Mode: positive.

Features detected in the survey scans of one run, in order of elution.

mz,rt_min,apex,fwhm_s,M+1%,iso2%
145.926,10.54,8.1e0,5,-,-
102.087,10.54,7.2e0,4,-,-
110.521,10.54,5.1e0,6,-,-
145.946,10.55,1.5e1,3,-,-
256.917,10.56,6.1e0,4,-,-
241.886,10.57,2.9e1,8,-,-
477.292,10.57,2.4e1,7,-,-
140.472,10.57,3.0e0,5,-,-
728.268,10.59,3.0e0,4,-,-
111.524,10.60,2.4e1,5,-,-
112.971,10.60,8.8e0,4,-,-
140.997,10.60,2.0e1,11,-,-
169.977,10.60,1.3e1,5,-,-
159.974,10.60,1.1e1,3,-,-
114.975,10.60,8.4e0,6,-,-
115.967,10.61,3.3e1,17,-,-
477.278,10.61,1.8e1,6,-,-
256.923,10.61,8.1e0,3,-,-
497.288,10.61,6.1e0,2,-,-
163.993,10.61,5.1e0,3,-,-
178.988,10.61,4.1e0,4,-,-
100.511,10.62,2.7e1,4,-,-
112.521,10.62,1.6e1,17,-,-
140.472,10.62,3.0e0,5,-,-
171.997,10.63,9.1e0,3,-,-
497.288,10.63,6.1e0,2,-,-
140.959,10.64,1.0e1,3,-,-
143.961,10.65,1.9e1,8,-,-
183.992,10.65,6.1e0,5,-,-
153.002,10.65,3.0e0,5,-,-
699.348,10.65,1.8e1,4,-,-
100.010,10.65,1.1e1,11,-,-
110.525,10.65,9.1e0,4,-,-
127.971,10.65,4.1e0,7,-,-
335.263,10.66,1.8e1,4,-,-
366.154,10.66,8.1e0,6,-,-
102.130,10.68,1.0e1,9,-,-
497.317,10.68,5.1e0,2,-,-
254.920,10.69,7.1e0,5,-,-
100.510,10.71,3.5e1,85,-,-
111.980,10.71,2.2e1,6,-,-
694.394,10.71,2.0e1,6,-,-
169.983,10.71,1.4e1,4,-,-
243.883,10.71,1.0e1,5,-,-
101.971,10.71,2.0e0,3,-,-
117.960,10.71,1.4e1,4,-,-
149.955,10.71,4.1e0,5,-,-
102.514,10.71,2.0e0,3,-,-
665.259,10.71,2.0e0,4,-,-
335.255,10.72,1.0e1,3,-,-
154.992,10.73,2.1e1,7,-,-
521.273,10.74,5.1e0,4,-,-
113.016,10.75,1.6e1,12,-,-
367.142,10.75,1.2e1,5,-,-
114.974,10.75,1.1e1,4,-,-
158.010,10.76,1.4e1,11,-,-
163.994,10.76,4.1e0,5,-,-
145.949,10.76,1.2e1,4,-,-
156.959,10.77,6.1e0,3,-,-
101.014,10.77,6.1e0,6,-,-
515.353,10.77,4.1e0,5,-,-
126.973,10.78,8.1e0,4,-,-
274.867,10.78,5.1e0,4,-,-
110.519,10.79,7.1e0,6,-,-
368.637,10.79,4.1e0,3,-,-
101.507,10.80,6.1e0,3,-,-
128.956,10.81,3.3e1,7,-,-
184.988,10.82,2.6e1,11,-,-
407.196,10.82,2.0e0,4,-,-
139.984,10.83,2.5e1,8,-,-
196.000,10.84,2.0e0,5,-,-
100.881,10.85,3.0e0,5,-,-
143.961,10.86,2.7e1,12,-,-
154.998,10.86,2.0e1,6,-,-
117.973,10.86,7.5e0,5,-,-
348.139,10.87,7.1e0,5,-,-
139.992,10.87,3.7e1,11,-,-
159.964,10.88,1.2e1,5,-,-
112.967,10.88,1.0e1,3,-,-
101.009,10.88,5.1e0,7,-,-
109.025,10.88,3.0e0,3,-,-
521.650,10.88,2.0e0,5,-,-
111.521,10.89,2.7e1,75,-,-
130.013,10.89,8.2e0,3,-,-
239.899,10.89,5.1e0,4,-,-
172.992,10.89,3.0e0,5,-,-
519.322,10.90,2.3e1,5,-,-
115.966,10.90,1.9e1,13,-,-
182.199,10.90,4.1e0,3,-,-
201.008,10.91,9.1e0,6,-,-
114.019,10.91,5.1e0,7,-,-
102.131,10.91,4.1e0,4,-,-
183.984,10.92,3.0e0,6,-,-
145.939,10.93,1.4e1,5,-,-
146.986,10.93,4.1e0,3,-,-
102.015,10.94,5.1e0,5,-,-
241.890,10.95,2.1e1,4,-,-
111.979,10.95,1.7e1,11,-,-
163.997,10.95,7.1e0,3,-,-
100.010,10.96,9.8e0,7,-,-
124.975,10.96,3.0e0,4,-,-
113.021,10.97,2.0e1,4,-,-
109.519,10.97,4.1e0,5,-,-
101.967,10.97,3.0e0,4,-,-
158.003,10.98,1.9e1,8,-,-
223.986,10.98,8.1e0,10,-,-
100.960,10.98,4.3e0,3,-,-
149.025,10.98,3.0e0,4,-,-
140.999,10.99,2.8e1,4,-,-
111.475,10.99,3.0e0,3,-,-
142.989,11.01,9.1e0,4,-,-
147.964,11.01,8.1e0,4,-,-
101.512,11.01,7.1e0,7,-,-
253.906,11.01,5.1e0,3,-,-
143.974,11.02,1.8e1,6,-,-
127.976,11.02,3.0e0,3,-,-
144.981,11.03,8.3e0,3,-,-
126.963,11.03,6.1e0,3,-,-
110.517,11.03,3.0e0,4,-,-
101.059,11.04,5.1e0,5,-,-
245.878,11.04,7.3e0,3,-,-
142.959,11.04,4.1e0,4,-,-
109.024,11.04,4.1e0,5,-,-
287.888,11.04,2.0e0,5,-,-
171.993,11.05,1.0e1,3,-,-
149.949,11.06,6.8e0,4,-,-
130.970,11.07,3.1e1,12,-,-
102.091,11.07,6.1e0,5,-,-
479.294,11.08,1.7e1,6,-,-
140.996,11.08,1.6e1,7,-,-
113.019,11.09,2.0e1,4,-,-
109.027,11.09,4.1e0,4,-,-
505.256,11.09,1.4e1,4,-,-
558.174,11.09,6.4e0,4,-,-
580.294,11.10,1.4e1,3,-,-
159.964,11.10,1.0e1,4,-,-
241.890,11.11,2.8e1,7,-,-
187.968,11.11,7.1e0,6,-,-
299.080,11.11,3.0e0,5,-,-
111.524,11.12,2.2e1,6,-,-
596.312,11.12,5.1e0,4,-,-
153.019,11.12,3.0e0,4,-,-
410.815,11.12,2.0e0,3,-,-
112.967,11.13,1.5e1,5,-,-
202.001,11.13,3.0e0,3,-,-
412.217,11.14,7.3e0,3,-,-
142.997,11.14,5.1e0,3,-,-
204.970,11.14,3.0e0,3,-,-
334.244,11.15,1.4e1,4,-,-
169.981,11.15,1.3e1,5,-,-
287.634,11.15,5.1e0,5,-,-
355.282,11.15,3.0e0,4,-,-
561.283,11.15,9.1e0,3,-,-
130.007,11.15,7.1e0,8,-,-
116.980,11.15,3.0e0,4,-,-
480.274,11.15,3.0e0,3,-,-
579.287,11.17,3.4e1,9,-,-
111.521,11.17,2.1e1,6,-,-
274.871,11.17,7.1e0,5,-,-
155.980,11.17,4.1e0,5,-,-
112.519,11.18,1.5e1,20,-,-
157.999,11.19,9.1e0,4,-,-
259.893,11.19,6.4e0,3,-,-
637.195,11.19,6.1e0,6,-,-
110.516,11.20,7.1e0,5,-,-
149.942,11.20,5.1e0,4,-,-
101.961,11.20,3.0e0,5,-,-
110.521,11.20,5.1e0,6,-,-
137.989,11.20,4.1e0,4,-,-
139.991,11.21,3.4e1,5,-,-
102.092,11.21,5.1e0,4,-,-
100.014,11.22,1.2e1,4,-,-
243.881,11.23,1.5e1,5,-,-
453.249,11.23,4.1e0,2,-,-
579.300,11.24,2.6e1,7,-,-
112.964,11.24,9.1e0,3,-,-
114.018,11.24,6.7e0,5,-,-
109.523,11.24,4.1e0,5,-,-
112.517,11.25,1.3e1,7,-,-
159.968,11.26,1.2e1,8,-,-
258.886,11.26,1.0e1,4,-,-
171.996,11.26,1.0e1,7,-,-
158.005,11.26,8.5e0,4,-,-
113.015,11.26,1.7e1,7,-,-
288.625,11.26,5.1e0,4,-,-
701.401,11.26,3.0e0,5,-,-
240.097,11.28,5.1e0,6,-,-
184.989,11.29,2.9e1,5,-,-
601.244,11.29,5.1e0,5,-,-
289.896,11.29,2.0e0,4,-,-
223.984,11.30,9.1e0,4,-,-
469.129,11.30,7.1e0,3,-,-
100.020,11.30,5.9e0,4,-,-
125.972,11.30,5.1e0,3,-,-
101.510,11.30,5.1e0,10,-,-
469.244,11.31,3.0e1,6,-,-
353.277,11.31,2.2e1,5,35,-
563.176,11.31,7.1e0,5,-,-
497.332,11.31,7.1e0,3,-,-
657.084,11.31,4.1e0,3,-,-
413.227,11.32,4.1e0,4,-,-
533.355,11.32,3.0e0,6,-,-
100.013,11.33,1.2e1,7,-,-
560.193,11.33,8.1e0,3,-,-
236.935,11.33,4.1e0,2,-,-
143.963,11.34,3.2e1,16,-,-
289.633,11.34,4.1e0,3,-,-
169.978,11.35,1.1e1,5,-,-
460.272,11.35,9.1e0,4,-,-
117.955,11.35,9.1e0,5,-,-
225.893,11.35,3.0e0,4,-,-
213.897,11.36,5.7e0,4,-,-
102.092,11.36,4.2e0,5,-,-
523.297,11.37,1.2e1,4,-,-
519.106,11.37,2.0e0,4,-,-
109.967,11.37,2.0e0,4,-,-
130.969,11.37,3.6e1,11,-,-
241.887,11.37,2.5e1,7,-,-
112.965,11.37,1.4e1,4,-,-
167.989,11.37,4.1e0,6,-,-
100.970,11.37,3.0e0,6,-,-
309.060,11.37,2.0e0,5,-,-
144.981,11.38,1.1e1,4,-,-
159.964,11.38,7.6e0,3,-,-
577.249,11.38,5.1e0,3,-,-
401.317,11.38,3.0e0,7,-,-
480.293,11.39,1.2e1,5,-,-
111.520,11.40,2.8e1,9,-,-
138.981,11.40,9.1e0,4,-,-
287.624,11.40,7.5e0,4,-,-
333.249,11.41,3.3e1,4,-,-
101.009,11.41,5.1e0,10,-,-
580.300,11.43,1.5e1,2,-,-
184.990,11.44,3.1e1,10,-,-
158.004,11.44,1.1e1,6,-,-
139.019,11.44,5.1e0,4,-,-
632.192,11.45,1.3e1,4,-,-
142.968,11.45,7.1e0,3,-,-
182.986,11.46,2.8e1,6,-,-
144.989,11.46,7.1e0,4,-,-
101.067,11.46,6.4e0,4,-,-
581.291,11.47,1.1e1,4,-,-
617.262,11.47,6.1e0,4,-,-
114.022,11.47,5.7e0,2,-,-
128.956,11.47,3.1e1,10,-,-
130.969,11.47,2.8e1,8,-,-
568.231,11.47,1.5e1,3,-,-
537.302,11.48,2.9e1,4,-,-
141.986,11.48,2.4e1,5,-,-
337.282,11.49,2.4e1,11,-,-
178.990,11.50,5.1e0,3,-,-
545.786,11.50,2.0e0,4,-,-
558.179,11.51,6.1e0,3,-,-
112.821,11.51,3.0e0,3,-,-
541.237,11.51,2.0e0,3,-,-
241.885,11.52,2.2e1,7,-,-
517.185,11.52,2.0e0,4,-,-
122.966,11.53,3.0e0,3,-,-
125.968,11.54,1.2e1,7,-,-
140.961,11.54,9.5e0,5,-,-
124.949,11.54,4.1e0,2,-,-
293.204,11.54,2.0e0,3,-,-
488.260,11.55,1.2e1,4,-,-
147.961,11.55,6.7e0,4,-,-
112.517,11.56,2.2e1,16,-,-
109.520,11.56,4.8e0,3,-,-
145.959,11.57,1.4e1,11,-,-
102.091,11.57,6.2e0,3,-,-
334.261,11.57,5.1e0,4,-,-
563.179,11.57,5.1e0,6,-,-
469.126,11.57,4.1e0,3,-,-
110.517,11.58,6.1e0,5,-,-
108.023,11.58,3.0e0,6,-,-
354.933,11.58,3.0e0,2,-,-
243.886,11.58,1.4e1,9,-,-
140.997,11.60,2.3e1,5,-,-
333.246,11.60,2.1e1,8,-,-
287.628,11.60,6.1e0,5,-,-
138.984,11.60,6.1e0,4,-,-
579.292,11.61,2.4e1,3,-,-
488.241,11.63,1.3e1,4,-,-
169.989,11.63,1.2e1,3,-,-
159.976,11.64,1.0e1,8,-,-
108.964,11.64,4.1e0,3,-,-
101.010,11.64,4.1e0,4,-,-
113.017,11.64,1.9e1,18,-,-
100.337,11.64,3.0e0,4,-,-
165.984,11.65,1.6e1,8,-,-
303.891,11.65,6.1e0,4,-,-
487.251,11.66,3.6e1,3,-,-
114.016,11.66,9.1e0,5,-,-
130.010,11.68,5.1e0,4,-,-
130.968,11.69,2.6e1,12,-,-
507.268,11.69,1.7e1,7,-,-
184.984,11.69,3.1e1,5,-,-
201.013,11.69,5.1e0,5,-,-
142.962,11.69,5.1e0,5,-,-
651.203,11.70,6.1e0,3,-,-
113.015,11.71,2.2e1,3,-,-
110.021,11.72,3.7e1,11,-,-
185.994,11.72,6.1e0,4,-,-
412.214,11.72,5.1e0,4,-,-
241.886,11.73,2.9e1,8,-,-
354.940,11.73,3.0e0,4,-,-
171.166,11.74,2.0e0,4,-,-
125.967,11.75,8.9e0,6,-,-
154.968,11.75,1.3e1,11,-,-
142.993,11.75,8.1e0,4,-,-
274.870,11.75,5.1e0,6,-,-
143.962,11.76,3.3e1,15,-,-
112.521,11.76,1.7e1,3,-,-
586.482,11.76,2.0e0,4,-,-
131.934,11.76,2.0e0,4,-,-
260.895,11.77,5.5e0,2,-,-
102.131,11.77,3.4e0,3,-,-
353.274,11.78,3.6e1,5,-,-
111.522,11.78,3.2e1,31,-,-
184.987,11.78,3.1e1,5,-,-
279.224,11.78,1.4e1,4,-,-
112.955,11.78,9.1e0,5,-,-
101.012,11.78,7.1e0,6,-,-
124.958,11.78,6.1e0,5,-,-
126.959,11.80,7.1e0,4,-,-
182.978,11.80,3.0e1,4,-,-
101.012,11.80,7.1e0,6,-,-
128.950,11.81,2.5e1,7,-,-
101.506,11.82,1.2e1,2,-,-
105.958,11.82,3.0e0,4,-,-
108.027,11.82,3.0e0,4,-,-
113.018,11.83,2.1e1,3,-,-
137.965,11.83,8.1e0,3,-,-
147.973,11.83,6.1e0,3,-,-
140.467,11.83,4.1e0,4,-,-
522.291,11.84,1.6e1,3,-,-
213.885,11.84,5.1e0,4,-,-
102.511,11.84,4.1e0,3,-,-
154.982,11.85,2.7e1,5,-,-
243.887,11.85,1.5e1,3,-,-
141.983,11.86,3.0e1,5,-,-
109.520,11.86,4.1e0,4,-,-
111.883,11.86,3.0e0,4,-,-
528.422,11.86,1.7e1,4,-,-
223.993,11.86,1.7e1,6,-,-
415.315,11.86,1.2e1,4,-,-
260.885,11.86,7.1e0,5,-,-
147.964,11.86,5.1e0,3,-,-
128.955,11.88,3.1e1,18,-,-
423.323,11.88,1.0e1,2,-,-
158.008,11.88,8.1e0,4,-,-
459.331,11.88,6.1e0,7,-,-
102.094,11.88,4.1e0,4,-,-
199.981,11.89,4.1e0,3,-,-
140.959,11.90,1.2e1,4,-,-
101.071,11.90,7.9e0,8,-,-
142.992,11.90,7.1e0,5,-,-
149.955,11.91,9.1e0,4,-,-
108.962,11.91,5.1e0,5,-,-
182.967,11.91,2.3e1,3,-,-
113.014,11.91,2.3e1,5,-,-
379.307,11.92,3.5e1,7,-,-
165.988,11.92,1.3e1,4,-,-
117.960,11.92,1.3e1,2,-,-
411.363,11.92,9.9e0,8,-,-
283.911,11.92,5.1e0,2,-,-
182.185,11.92,4.1e0,4,-,-
327.242,11.92,3.0e0,3,-,-
485.388,11.93,1.3e1,4,-,-
303.888,11.93,6.1e0,3,-,-
109.106,11.93,3.0e0,3,-,-
367.321,11.94,1.0e1,4,-,-
144.985,11.94,7.1e0,4,-,-
410.350,11.95,3.4e1,3,-,-
112.522,11.95,1.9e1,9,-,-
126.968,11.95,6.4e0,9,-,-
271.899,11.95,3.0e0,5,-,-
111.521,11.96,3.2e1,3,-,-
396.341,11.96,3.1e1,11,-,-
165.992,11.96,2.1e1,3,-,-
213.891,11.96,1.0e1,8,-,-
112.971,11.96,7.5e0,4,-,-
115.967,11.97,2.6e1,18,-,-
125.967,11.97,1.1e1,3,-,-
245.888,11.97,9.6e0,8,-,-
140.998,11.97,2.2e1,6,-,-
139.023,11.97,5.1e0,5,-,-
130.008,11.97,5.1e0,4,-,-
187.965,11.97,4.1e0,4,-,-
579.292,11.98,1.8e1,3,-,-
137.964,11.98,9.3e0,9,-,-
114.017,11.98,7.1e0,6,-,-
241.894,11.99,2.6e1,5,-,-
512.436,11.99,6.1e0,4,-,-
155.979,11.99,6.1e0,4,-,-
114.972,11.99,6.1e0,7,-,-
425.369,11.99,5.6e0,5,-,-
286.913,11.99,3.7e0,4,-,-
399.271,11.99,3.0e0,4,-,-
102.501,11.99,2.0e0,4,-,-
391.820,11.99,2.0e0,4,-,-
268.902,11.99,2.0e0,3,-,-
